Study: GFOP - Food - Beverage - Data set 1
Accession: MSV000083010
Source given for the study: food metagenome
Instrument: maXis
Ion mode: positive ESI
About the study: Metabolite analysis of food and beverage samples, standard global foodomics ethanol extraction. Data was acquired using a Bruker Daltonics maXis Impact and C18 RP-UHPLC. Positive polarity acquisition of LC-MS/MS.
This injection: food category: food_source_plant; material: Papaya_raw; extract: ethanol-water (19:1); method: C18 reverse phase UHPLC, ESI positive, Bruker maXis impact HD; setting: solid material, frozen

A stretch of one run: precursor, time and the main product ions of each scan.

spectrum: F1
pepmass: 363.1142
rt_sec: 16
msms:
- mz: 85.0275
  intensity: 0.04
- mz: 127.0362
  intensity: 0.04
- mz: 138.0565
  intensity: 0.05
- mz: 143.0178
  intensity: 0.05
- mz: 155.0192
  intensity: 0.04
- mz: 161.0268
  intensity: 0.07
- mz: 173.0262
  intensity: 0.08
- mz: 185.0394
  intensity: 0.23
- mz: 203.0527
  intensity: 1.00
- mz: 245.0465
  intensity: 0.06

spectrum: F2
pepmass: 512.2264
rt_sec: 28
msms:
- mz: 130.0509
  intensity: 0.05
- mz: 136.0755
  intensity: 0.12
- mz: 146.0553
  intensity: 0.05
- mz: 151.1121
  intensity: 0.09
- mz: 162.0245
  intensity: 0.06
- mz: 179.0455
  intensity: 0.07
- mz: 187.1079
  intensity: 0.10
- mz: 226.1267
  intensity: 0.18
- mz: 231.0447
  intensity: 0.07
- mz: 231.0789
  intensity: 0.09
- mz: 232.0871
  intensity: 0.07
- mz: 243.0793
  intensity: 0.11
- mz: 250.1186
  intensity: 0.10
- mz: 267.0464
  intensity: 1.00
- mz: 268.0515
  intensity: 0.13
- mz: 303.0687
  intensity: 0.10
- mz: 311.1451
  intensity: 0.15
- mz: 329.1513
  intensity: 0.62
- mz: 330.1499
  intensity: 0.06
- mz: 345.0702
  intensity: 0.05
- mz: 393.0398
  intensity: 0.05
- mz: 401.1738
  intensity: 0.23

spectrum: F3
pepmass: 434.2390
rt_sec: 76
msms:
- mz: 218.0995
  intensity: 0.06
- mz: 236.1650
  intensity: 0.11
- mz: 238.1768
  intensity: 0.06
- mz: 254.1710
  intensity: 0.10
- mz: 256.1925
  intensity: 0.08
- mz: 272.1854
  intensity: 1.00
- mz: 273.0968
  intensity: 0.05
- mz: 273.1870
  intensity: 0.07
- mz: 416.2215
  intensity: 0.12
- mz: 434.2382
  intensity: 0.36

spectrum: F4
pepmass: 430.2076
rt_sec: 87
msms:
- mz: 206.0814
  intensity: 0.05
- mz: 225.1117
  intensity: 0.19
- mz: 227.1298
  intensity: 0.05
- mz: 258.1478
  intensity: 0.12
- mz: 268.1354
  intensity: 0.06
- mz: 272.1830
  intensity: 0.05
- mz: 276.1590
  intensity: 0.17
- mz: 277.1631
  intensity: 0.05
- mz: 282.2086
  intensity: 0.07
- mz: 286.1434
  intensity: 0.18
- mz: 287.1460
  intensity: 0.08
- mz: 294.1715
  intensity: 0.06
- mz: 304.1548
  intensity: 1.00
- mz: 305.1572
  intensity: 0.18
- mz: 306.1685
  intensity: 0.06
- mz: 316.1577
  intensity: 0.06
- mz: 322.1650
  intensity: 0.89
- mz: 323.1689
  intensity: 0.11
- mz: 324.1783
  intensity: 0.05
- mz: 334.1668
  intensity: 0.06
- mz: 340.1748
  intensity: 0.06
- mz: 430.2107
  intensity: 0.12

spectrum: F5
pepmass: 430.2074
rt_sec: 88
msms:
- mz: 165.0918
  intensity: 0.11
- mz: 206.0820
  intensity: 0.05
- mz: 216.0673
  intensity: 0.05
- mz: 225.1083
  intensity: 0.14
- mz: 231.0870
  intensity: 0.04
- mz: 248.1611
  intensity: 0.04
- mz: 258.1471
  intensity: 0.05
- mz: 272.1854
  intensity: 0.10
- mz: 276.1601
  intensity: 0.18
- mz: 277.1610
  intensity: 0.04
- mz: 282.2065
  intensity: 0.05
- mz: 286.1432
  intensity: 0.20
- mz: 303.1390
  intensity: 0.04
- mz: 304.1551
  intensity: 1.00
- mz: 305.1591
  intensity: 0.22
- mz: 306.1671
  intensity: 0.06
- mz: 322.1636
  intensity: 0.85
- mz: 323.1654
  intensity: 0.14
- mz: 334.1634
  intensity: 0.06
- mz: 340.1741
  intensity: 0.05
- mz: 352.1745
  intensity: 0.04
- mz: 430.2072
  intensity: 0.09

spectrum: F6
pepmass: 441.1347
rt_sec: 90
msms:
- mz: 243.0488
  intensity: 0.05
- mz: 317.0826
  intensity: 0.12
- mz: 441.1362
  intensity: 1.00

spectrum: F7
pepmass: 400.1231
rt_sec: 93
msms:
- mz: 106.0655
  intensity: 0.28
- mz: 109.0304
  intensity: 0.07
- mz: 134.0294
  intensity: 0.06
- mz: 134.0604
  intensity: 1.00
- mz: 135.0665
  intensity: 0.05
- mz: 152.0677
  intensity: 0.12
- mz: 159.0302
  intensity: 0.06

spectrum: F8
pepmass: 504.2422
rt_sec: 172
msms:
- mz: 136.0737
  intensity: 0.06
- mz: 165.0538
  intensity: 0.06
- mz: 193.0917
  intensity: 0.06
- mz: 220.1698
  intensity: 0.17
- mz: 238.1772
  intensity: 0.28
- mz: 239.1833
  intensity: 0.09
- mz: 256.1932
  intensity: 0.17
- mz: 257.1991
  intensity: 0.04
- mz: 280.1915
  intensity: 0.05
- mz: 298.2043
  intensity: 0.14
- mz: 418.2420
  intensity: 0.07
- mz: 424.2332
  intensity: 0.11
- mz: 442.2415
  intensity: 0.48
- mz: 443.2438
  intensity: 0.13
- mz: 460.2546
  intensity: 1.00
- mz: 461.2574
  intensity: 0.31
- mz: 462.2563
  intensity: 0.06
- mz: 486.2325
  intensity: 0.06
- mz: 487.2294
  intensity: 0.05
- mz: 504.2456
  intensity: 0.70

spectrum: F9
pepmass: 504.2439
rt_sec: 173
msms:
- mz: 220.1704
  intensity: 0.15
- mz: 221.1737
  intensity: 0.02
- mz: 238.1799
  intensity: 0.33
- mz: 239.1809
  intensity: 0.06
- mz: 256.1906
  intensity: 0.12
- mz: 257.1941
  intensity: 0.04
- mz: 280.1919
  intensity: 0.04
- mz: 298.2000
  intensity: 0.20
- mz: 299.2043
  intensity: 0.03
- mz: 364.2121
  intensity: 0.03
- mz: 382.2170
  intensity: 0.02
- mz: 400.2374
  intensity: 0.05
- mz: 418.2438
  intensity: 0.03
- mz: 424.2323
  intensity: 0.14
- mz: 425.2333
  intensity: 0.04
- mz: 442.2430
  intensity: 0.45
- mz: 443.2453
  intensity: 0.12
- mz: 460.2542
  intensity: 1.00
- mz: 461.2576
  intensity: 0.26
- mz: 462.2559
  intensity: 0.04
- mz: 486.2341
  intensity: 0.05
- mz: 504.2446
  intensity: 0.58

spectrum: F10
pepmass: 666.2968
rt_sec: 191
msms:
- mz: 109.0279
  intensity: 0.03
- mz: 127.0385
  intensity: 0.06
- mz: 145.0487
  intensity: 0.04
- mz: 187.0591
  intensity: 0.04
- mz: 231.0484
  intensity: 0.02
- mz: 238.1806
  intensity: 0.03
- mz: 256.1903
  intensity: 1.00
- mz: 257.1928
  intensity: 0.14
- mz: 622.0284
  intensity: 0.10
- mz: 622.3058
  intensity: 0.03
- mz: 666.2962
  intensity: 0.52

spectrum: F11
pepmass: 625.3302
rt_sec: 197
msms:
- mz: 455.9878
  intensity: 0.02
- mz: 475.9950
  intensity: 0.03
- mz: 477.9878
  intensity: 0.05
- mz: 540.0060
  intensity: 0.12
- mz: 541.0079
  intensity: 0.02
- mz: 558.0148
  intensity: 0.03
- mz: 622.0291
  intensity: 1.00
- mz: 623.0327
  intensity: 0.26

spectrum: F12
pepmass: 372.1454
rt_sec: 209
msms:
- mz: 139.0496
  intensity: 0.05
- mz: 143.0953
  intensity: 0.05
- mz: 169.1221
  intensity: 0.04
- mz: 207.0974
  intensity: 0.07
- mz: 243.0578
  intensity: 0.04
- mz: 243.0994
  intensity: 0.18
- mz: 284.1285
  intensity: 0.28
- mz: 285.1154
  intensity: 0.06
- mz: 313.1096
  intensity: 0.04
- mz: 330.1302
  intensity: 0.10
- mz: 354.1395
  intensity: 0.06
- mz: 370.1331
  intensity: 0.09
- mz: 372.1441
  intensity: 1.00

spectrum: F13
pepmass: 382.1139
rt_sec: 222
msms:
- mz: 103.0560
  intensity: 0.05
- mz: 109.0272
  intensity: 0.05
- mz: 129.1034
  intensity: 0.05
- mz: 134.0602
  intensity: 0.15
- mz: 158.0594
  intensity: 1.00
- mz: 159.0638
  intensity: 0.12
- mz: 172.0770
  intensity: 0.05
- mz: 176.0691
  intensity: 0.07
- mz: 200.0710
  intensity: 0.12
- mz: 382.1161
  intensity: 0.05

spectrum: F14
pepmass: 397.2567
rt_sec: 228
msms:
- mz: 127.0396
  intensity: 0.08
- mz: 209.1139
  intensity: 0.05
- mz: 395.2366
  intensity: 0.22
- mz: 397.2554
  intensity: 1.00

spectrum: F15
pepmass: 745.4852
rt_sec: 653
msms:
- mz: 148.9974
  intensity: 0.39
- mz: 170.9810
  intensity: 0.04
- mz: 195.0022
  intensity: 0.14
- mz: 301.2114
  intensity: 0.07
- mz: 365.1126
  intensity: 0.05
- mz: 465.2369
  intensity: 0.05
- mz: 467.2550
  intensity: 0.13
- mz: 468.2586
  intensity: 0.05
- mz: 489.2336
  intensity: 0.06
- mz: 551.5092
  intensity: 0.05
- mz: 573.4803
  intensity: 0.04
- mz: 575.4989
  intensity: 0.13
- mz: 576.5166
  intensity: 0.07
- mz: 599.5039
  intensity: 0.06
- mz: 600.5131
  intensity: 0.07
- mz: 601.5143
  intensity: 0.11
- mz: 619.4697
  intensity: 0.09
- mz: 621.4883
  intensity: 0.17
- mz: 622.4834
  intensity: 0.07
- mz: 623.5003
  intensity: 0.10
- mz: 743.4588
  intensity: 0.15
- mz: 745.4781
  intensity: 1.00

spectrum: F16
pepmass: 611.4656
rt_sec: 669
msms:
- mz: 311.2596
  intensity: 0.10
- mz: 335.2564
  intensity: 0.04
- mz: 336.2645
  intensity: 0.02
- mz: 609.3356
  intensity: 0.05
- mz: 611.4647
  intensity: 1.00

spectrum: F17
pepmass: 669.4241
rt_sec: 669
msms:
- mz: 80.9481
  intensity: 0.31
- mz: 82.9456
  intensity: 0.08
- mz: 311.2566
  intensity: 0.05
- mz: 521.4144
  intensity: 0.05
- mz: 611.4635
  intensity: 1.00
- mz: 612.4679
  intensity: 0.41
- mz: 613.4753
  intensity: 0.10

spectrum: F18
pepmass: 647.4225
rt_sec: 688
msms:
- mz: 80.9486
  intensity: 0.58
- mz: 82.9449
  intensity: 0.14
- mz: 587.4665
  intensity: 1.00
- mz: 588.4633
  intensity: 0.32
- mz: 589.4727
  intensity: 0.10
- mz: 647.4244
  intensity: 0.32

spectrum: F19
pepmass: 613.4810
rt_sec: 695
msms:
- mz: 335.2558
  intensity: 0.05
- mz: 357.2420
  intensity: 0.04
- mz: 358.2435
  intensity: 0.03
- mz: 610.3452
  intensity: 0.04
- mz: 613.4816
  intensity: 1.00

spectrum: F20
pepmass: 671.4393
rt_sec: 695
msms:
- mz: 80.9480
  intensity: 0.43
- mz: 82.9479
  intensity: 0.13
- mz: 613.4807
  intensity: 1.00
- mz: 614.4851
  intensity: 0.41
- mz: 615.4866
  intensity: 0.09
- mz: 668.1117
  intensity: 0.12
- mz: 669.4329
  intensity: 0.05

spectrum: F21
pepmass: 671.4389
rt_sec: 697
msms:
- mz: 80.9486
  intensity: 0.33
- mz: 82.9448
  intensity: 0.10
- mz: 335.2600
  intensity: 0.07
- mz: 613.4815
  intensity: 1.00
- mz: 614.4794
  intensity: 0.46
- mz: 615.4905
  intensity: 0.10
- mz: 667.7808
  intensity: 0.05
- mz: 668.1104
  intensity: 0.13
- mz: 668.4464
  intensity: 0.06

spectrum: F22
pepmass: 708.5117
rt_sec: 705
msms:
- mz: 439.2040
  intensity: 0.08
- mz: 440.2083
  intensity: 0.03
- mz: 495.2673
  intensity: 0.58
- mz: 496.2704
  intensity: 0.21
- mz: 497.2735
  intensity: 0.04
- mz: 551.3285
  intensity: 0.86
- mz: 552.3334
  intensity: 0.32
- mz: 553.3388
  intensity: 0.07
- mz: 607.3933
  intensity: 0.98
- mz: 608.3954
  intensity: 0.48
- mz: 609.3984
  intensity: 0.11
- mz: 663.4554
  intensity: 1.00
- mz: 664.4594
  intensity: 0.47
- mz: 665.4663
  intensity: 0.10
- mz: 708.5124
  intensity: 0.04

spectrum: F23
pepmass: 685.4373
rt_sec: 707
msms:
- mz: 685.4369
  intensity: 1.00

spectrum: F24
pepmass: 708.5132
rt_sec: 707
msms:
- mz: 439.2044
  intensity: 0.09
- mz: 440.2096
  intensity: 0.04
- mz: 495.2656
  intensity: 0.62
- mz: 496.2702
  intensity: 0.24
- mz: 497.2823
  intensity: 0.02
- mz: 551.2173
  intensity: 0.02
- mz: 551.3297
  intensity: 0.89
- mz: 552.3318
  intensity: 0.32
- mz: 553.3370
  intensity: 0.06
- mz: 607.3916
  intensity: 1.00
- mz: 608.3956
  intensity: 0.47
- mz: 609.4006
  intensity: 0.07
- mz: 663.3276
  intensity: 0.02
- mz: 663.4543
  intensity: 0.94
- mz: 664.4573
  intensity: 0.43
- mz: 665.4636
  intensity: 0.11
- mz: 708.5176
  intensity: 0.03

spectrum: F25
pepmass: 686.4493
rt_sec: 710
msms:
- mz: 216.9234
  intensity: 0.05
- mz: 226.9517
  intensity: 0.07
- mz: 670.7923
  intensity: 0.05
- mz: 671.1153
  intensity: 0.07
- mz: 671.7898
  intensity: 0.06
- mz: 683.4373
  intensity: 0.06
- mz: 686.4490
  intensity: 1.00

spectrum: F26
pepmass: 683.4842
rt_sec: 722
msms:
- mz: 90.9754
  intensity: 0.04
- mz: 311.2563
  intensity: 0.04
- mz: 615.4038
  intensity: 0.05
- mz: 615.4967
  intensity: 1.00
- mz: 616.5003
  intensity: 0.45
- mz: 617.5067
  intensity: 0.15
- mz: 681.5408
  intensity: 0.04

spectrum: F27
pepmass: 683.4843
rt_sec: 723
msms:
- mz: 615.3831
  intensity: 0.04
- mz: 615.4968
  intensity: 1.00
- mz: 616.5005
  intensity: 0.45
- mz: 617.4988
  intensity: 0.09

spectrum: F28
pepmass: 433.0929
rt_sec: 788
msms:
- mz: 90.9762
  intensity: 0.19
- mz: 104.9928
  intensity: 0.03
- mz: 158.9628
  intensity: 0.16
- mz: 184.8897
  intensity: 0.05
- mz: 185.0415
  intensity: 0.14
- mz: 203.0515
  intensity: 0.36
- mz: 226.9527
  intensity: 0.13
- mz: 365.0040
  intensity: 0.04
- mz: 365.1053
  intensity: 1.00
- mz: 366.1054
  intensity: 0.15
- mz: 367.1099
  intensity: 0.05
